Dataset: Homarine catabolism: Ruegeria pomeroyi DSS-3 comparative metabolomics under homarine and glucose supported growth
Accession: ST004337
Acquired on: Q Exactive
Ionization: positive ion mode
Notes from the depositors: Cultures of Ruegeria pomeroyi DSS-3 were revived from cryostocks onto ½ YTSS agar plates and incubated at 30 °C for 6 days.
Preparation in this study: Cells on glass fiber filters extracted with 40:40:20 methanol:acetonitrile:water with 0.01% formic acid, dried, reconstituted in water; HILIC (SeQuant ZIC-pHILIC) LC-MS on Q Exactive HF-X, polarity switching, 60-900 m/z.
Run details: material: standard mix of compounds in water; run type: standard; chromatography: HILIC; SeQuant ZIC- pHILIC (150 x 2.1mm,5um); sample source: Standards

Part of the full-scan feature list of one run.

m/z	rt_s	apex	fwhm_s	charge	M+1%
330.9435	818	1.9e4	20	-	-
283.0189	819	1.3e5	16	-	-
305.0009	819	2.2e4	15	-	-
340.0108	819	2.0e4	16	-	-
243.0265	820	1.1e5	13	-	-
207.0054	820	7.1e4	13	-	-
324.0329	820	7.1e4	15	1	20
346.0149	820	3.0e4	17	-	-
109.0288	820	2.6e4	14	-	-
200.0880	820	2.0e4	47	-	-
470.0032	820	1.9e4	13	-	-
98.9847	821	1.2e5	17	-	-
94.5462	821	5.5e4	17	-	-
94.0657	821	5.3e4	243	-	-
86.0606	822	9.1e4	245	-	-
99.0446	822	1.9e4	20	-	-
78.9563	823	1.9e4	19	-	-
239.9643	823	1.8e4	18	-	-
231.9830	824	2.6e4	67	-	-
365.0587	824	2.3e4	9	-	-
222.0574	824	2.3e4	26	-	-
372.5452	825	5.5e4	14	-	-
572.0008	825	3.7e4	26	-	-
788.0324	825	3.0e4	10	-	-
488.0129	825	1.9e4	15	-	-
508.0032	826	4.6e4	22	-	-
200.0423	826	2.9e4	27	-	-
572.9978	826	2.8e4	20	-	-
415.0276	826	2.7e4	15	2	66
108.0573	826	1.8e4	24	-	-
313.0003	827	7.8e4	99	-	-
269.0106	827	3.9e4	77	-	-
250.0511	827	2.2e4	16	-	-
198.0091	827	2.2e4	19	-	-
164.0336	827	1.9e4	13	-	-
766.0545	828	7.3e4	15	1	45
383.5298	828	6.2e4	16	2	59
155.9819	828	4.7e4	96	-	-
318.1122	828	3.4e4	23	-	-
654.0608	828	2.8e4	14	-	-
530.9740	828	2.5e4	18	-	-
589.0092	828	2.3e4	24	-	-
61.0422	828	2.0e4	43	-	-
570.9992	829	1.5e5	23	-	-
238.9882	829	2.8e4	24	-	-
236.9534	829	2.0e4	12	-	-
259.1475	829	1.8e4	21	-	-
143.1544	829	1.8e4	31	-	-
241.0188	830	2.1e4	22	-	-
253.9650	830	1.9e4	28	-	-
529.9725	831	9.3e4	23	-	-
182.0314	831	7.6e4	105	-	-
105.0703	831	2.8e4	42	-	-
239.9849	831	2.5e4	16	-	-
314.0016	831	2.4e4	23	-	-
284.9880	831	2.2e4	32	-	-
261.9463	831	2.2e4	24	-	-
243.2068	831	2.0e4	93	-	-
165.0639	832	4.4e4	13	-	-
201.0391	832	3.0e4	34	-	-
95.0495	832	2.9e4	9	-	-
551.9543	832	2.4e4	20	-	-
222.0243	832	2.0e4	63	-	-
340.0810	833	6.2e4	15	-	-
202.9177	833	1.9e4	30	-	-
244.9347	833	1.9e4	10	-	-
195.9746	834	4.8e4	78	-	-
314.9978	834	2.2e4	69	-	-
217.0071	834	2.2e4	11	-	-
291.0226	837	2.0e4	10	-	-
223.9451	838	5.3e4	9	-	-
281.9356	838	2.6e4	9	-	-
298.9469	838	2.3e4	12	-	-
635.1293	838	1.9e4	16	-	-
164.9206	839	2.3e4	16	-	-
266.9895	839	2.1e4	7	-	-
328.9777	839	2.0e4	10	-	-
282.9696	839	5.9e4	10	1	27
245.0078	842	6.2e4	18	-	-
323.9304	842	2.2e4	13	-	-
208.9823	842	2.0e4	19	-	-
112.0396	842	1.9e4	12	-	-
270.1481	842	4.2e4	31	-	-
512.8933	843	2.1e4	15	-	-
225.9801	843	1.8e4	9	-	-
187.0003	844	7.0e4	20	-	-
149.0631	844	1.9e4	12	-	-
158.9126	844	1.8e4	14	-	-
144.1020	844	1.8e4	99	-	-
257.0914	845	1.4e5	13	-	-
669.0792	845	1.3e5	15	-	-
184.9492	845	2.9e4	16	-	-
140.9948	845	2.5e4	25	-	-
226.1591	845	2.1e4	83	-	-
158.0119	846	2.1e4	13	-	-
150.0914	846	2.0e4	76	-	-
136.0618	847	1.0e5	345	-	-
671.0749	847	7.5e4	13	1	24
307.0832	847	5.1e4	10	-	-
234.1336	847	1.9e4	20	-	-
278.0870	847	1.8e4	7	-	-
692.1053	848	1.4e5	17	-	-
94.5459	848	5.6e4	25	-	-
318.9753	848	3.5e4	16	-	-
674.0729	848	2.9e4	19	1	64
141.0004	849	4.9e4	15	-	-
204.0269	849	2.1e4	27	-	-
210.0584	849	1.9e4	71	-	-
711.1269	850	5.6e4	11	1	29
670.0815	850	3.1e4	16	-	-
700.8676	850	3.0e4	5	-	-
193.1588	850	1.9e4	28	-	-
235.9505	850	1.9e4	20	-	-
221.0077	851	9.6e4	31	-	-
615.1568	851	4.3e4	17	-	-
693.1069	851	3.3e4	14	-	-
230.9951	851	2.9e4	20	-	-
507.9364	851	2.9e4	13	-	-
492.3238	851	2.6e4	37	-	-
478.0095	851	2.5e4	17	-	-
593.0031	851	1.9e4	19	-	-
256.2271	851	1.9e4	23	-	-
278.9614	852	2.7e4	29	-	-
252.9771	853	5.4e4	26	-	-
294.9750	853	3.3e4	27	-	-
392.9423	853	3.1e4	16	-	-
343.1540	853	2.1e4	96	-	-
246.0211	854	1.2e5	31	-	-
175.0384	854	3.9e4	14	-	-
105.0451	854	3.1e4	160	-	-
367.9710	854	2.3e4	24	-	-
156.1020	854	2.1e4	69	-	-
582.9165	854	2.0e4	19	-	-
229.1992	855	4.1e4	176	-	-
260.0013	856	1.6e5	33	-	-
248.0218	856	8.6e4	21	-	-
262.0342	856	7.8e4	27	-	-
218.9747	856	6.1e4	33	-	-
393.9549	857	4.0e4	25	-	-
183.9651	857	3.2e4	28	-	-
363.0155	857	2.7e4	20	-	-
318.9922	857	2.3e4	27	-	-
137.9832	858	8.5e4	20	-	-
204.9946	858	4.4e4	27	-	-
350.9318	858	4.4e4	22	-	-
366.9094	858	2.3e4	25	-	-
360.1804	858	2.2e4	56	-	-
97.0653	858	2.0e4	83	-	-
84.0643	859	1.5e5	79	-	-
276.9645	859	1.2e5	29	-	-
470.8815	859	9.2e4	24	-	-
190.0499	859	5.8e4	627	-	-
695.9134	859	4.5e4	17	-	-
203.9981	859	3.0e4	31	-	-
482.9651	859	2.2e4	18	-	-
815.8592	859	1.8e4	23	-	-
94.5458	859	5.7e4	15	-	-
420.9010	859	5.0e4	27	-	-
333.9686	859	4.3e4	28	-	-
319.9879	859	3.0e4	26	-	-
95.0496	859	3.0e4	33	-	-
481.9033	859	2.8e4	23	-	-
324.9433	859	2.5e4	30	-	-
422.8977	859	2.1e4	28	-	-
297.8972	859	2.1e4	12	-	-
407.9358	859	1.9e4	21	-	-
111.0808	859	1.8e4	112	-	-
281.9200	860	3.5e4	19	-	-
472.8780	860	3.0e4	23	-	-
511.8952	860	2.1e4	22	-	-
477.9055	860	1.8e4	29	-	-
128.1072	860	1.8e4	143	-	-
215.0810	861	1.5e5	23	-	-
465.9260	861	1.4e5	23	1	19
317.9911	861	1.2e5	28	-	-
396.9138	861	1.1e5	27	1	18
580.9198	861	5.7e4	19	-	-
494.8688	861	3.6e4	21	-	-
412.8902	861	3.0e4	14	-	-
277.9653	861	1.9e4	28	-	-
112.0397	861	1.9e4	19	-	-
471.8816	861	1.9e4	23	-	-
179.1624	861	1.9e4	19	-	-
155.1180	861	1.8e4	6	-	-
322.9464	862	8.6e4	34	-	-
585.8751	862	3.6e4	22	-	-
496.8657	862	1.8e4	21	-	-
257.9324	863	2.9e4	24	-	-
475.8367	863	2.7e4	21	-	-
486.8574	863	2.3e4	19	-	-
99.0921	863	2.0e4	37	-	-
540.8504	863	1.8e4	23	-	-
292.9420	864	4.2e4	28	-	-
338.9236	864	2.4e4	17	-	-
461.9277	864	2.1e4	28	-	-
458.8595	864	1.9e4	10	-	-
421.9020	864	1.9e4	20	-	-
164.0069	864	1.8e4	40	-	-
543.9030	864	1.8e4	18	-	-
142.9386	865	6.6e4	39	-	-
